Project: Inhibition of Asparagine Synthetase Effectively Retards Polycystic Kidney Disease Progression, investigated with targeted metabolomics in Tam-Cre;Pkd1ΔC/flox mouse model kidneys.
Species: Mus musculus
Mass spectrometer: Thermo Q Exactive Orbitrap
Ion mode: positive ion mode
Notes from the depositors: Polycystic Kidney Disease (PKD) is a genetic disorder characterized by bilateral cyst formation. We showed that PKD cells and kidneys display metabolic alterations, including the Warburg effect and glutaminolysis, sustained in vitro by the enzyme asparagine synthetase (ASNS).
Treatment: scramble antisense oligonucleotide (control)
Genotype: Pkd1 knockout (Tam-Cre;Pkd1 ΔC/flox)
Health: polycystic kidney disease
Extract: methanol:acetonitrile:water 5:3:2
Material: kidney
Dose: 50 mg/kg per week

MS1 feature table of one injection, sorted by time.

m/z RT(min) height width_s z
549.416 2.33 1.5e5 3 2
621.419 2.33 1.3e5 2 -
65.599 2.33 1.3e5 2 -
765.418 2.33 1.2e5 1 -
243.136 2.33 8.5e4 1 -
655.346 2.33 7.2e4 1 -
702.214 2.33 6.1e4 2 -
458.311 2.34 1.6e6 2 1
414.285 2.34 7.8e5 1 1
375.214 2.34 2.9e5 1 -
370.259 2.34 2.9e5 1 -
551.319 2.34 1.6e6 2 1
110.071 2.34 1.4e6 1 -
801.497 2.34 1.3e6 1 1
595.345 2.34 1.1e6 2 1
419.240 2.34 1.1e6 1 1
716.437 2.34 4.9e5 2 1
572.437 2.34 4.7e5 2 1
267.172 2.34 4.6e5 2 -
129.066 2.34 2.7e5 1 -
88.505 2.34 2.1e5 1 -
817.471 2.34 2.1e5 1 -
530.369 2.34 1.5e5 2 -
567.293 2.34 1.4e5 1 -
299.219 2.34 1.3e5 1 -
574.394 2.34 1.3e5 1 -
716.149 2.34 1.3e5 2 -
523.267 2.34 1.2e5 2 -
721.393 2.34 1.2e5 1 -
486.342 2.34 1.2e5 2 -
577.393 2.34 1.2e5 2 -
479.241 2.34 1.1e5 2 -
730.825 2.34 1.1e5 2 -
84.056 2.34 1.1e5 10 -
128.082 2.34 8.1e4 2 -
745.499 2.34 7.0e4 2 -
564.872 2.34 6.3e4 2 -
126.066 2.34 5.8e4 9 -
528.411 2.34 4.7e5 2 1
235.169 2.34 4.2e5 1 -
83.613 2.34 4.1e5 1 -
672.411 2.34 3.8e5 1 1
773.445 2.34 3.1e5 1 1
735.489 2.34 1.7e5 1 -
445.120 2.34 1.5e5 4 -
677.366 2.34 1.1e5 1 -
442.316 2.34 1.0e5 2 -
533.366 2.34 9.2e4 2 -
164.101 2.34 8.0e4 2 -
426.218 2.34 6.1e4 4 -
248.170 2.34 5.1e4 12 -
628.385 2.35 2.7e5 1 1
300.290 2.35 1.4e5 2 -
489.340 2.35 1.2e5 2 -
554.288 2.35 1.1e5 2 -
702.790 2.35 9.0e4 2 3
633.340 2.35 8.7e4 1 -
717.466 2.35 8.5e4 1 -
179.129 2.35 8.5e4 3 -
78.722 2.35 7.8e5 1 -
484.384 2.35 5.3e5 2 1
729.419 2.35 4.9e5 1 1
78.833 2.35 3.1e5 1 -
452.374 2.35 2.9e5 4 1
200.201 2.35 2.7e5 1 -
372.347 2.35 2.5e5 4 -
691.463 2.35 2.3e5 1 1
79.272 2.35 2.0e5 1 -
736.521 2.35 1.9e5 1 -
584.358 2.35 1.3e5 1 -
688.450 2.35 1.0e5 4 -
701.139 2.35 8.8e4 2 -
467.102 2.35 6.9e4 3 -
73.830 2.36 1.4e6 1 -
440.358 2.36 1.1e6 2 1
685.393 2.36 9.3e5 1 1
73.941 2.36 5.4e5 1 -
445.314 2.36 5.1e5 2 1
692.495 2.36 3.9e5 1 1
647.437 2.36 3.9e5 1 1
198.185 2.36 3.7e5 1 -
74.380 2.36 3.4e5 1 -
690.479 2.36 1.6e5 1 -
286.310 2.36 1.5e5 3 -
686.463 2.36 1.2e5 2 3
468.389 2.36 1.0e5 2 -
166.117 2.36 8.6e4 1 -
659.099 2.36 7.7e4 4 -
673.439 2.36 6.7e4 2 -
379.305 2.36 5.0e5 2 1
162.104 2.36 5.0e5 1 -
417.345 2.36 3.9e5 1 1
701.473 2.36 2.0e5 1 -
373.235 2.36 1.8e5 2 -
365.136 2.36 1.7e5 1 -
342.779 2.36 9.4e4 2 -
671.789 2.36 8.4e4 1 3
701.808 2.36 6.8e4 3 -
641.366 2.37 1.2e6 1 1
69.049 2.37 8.1e5 1 -
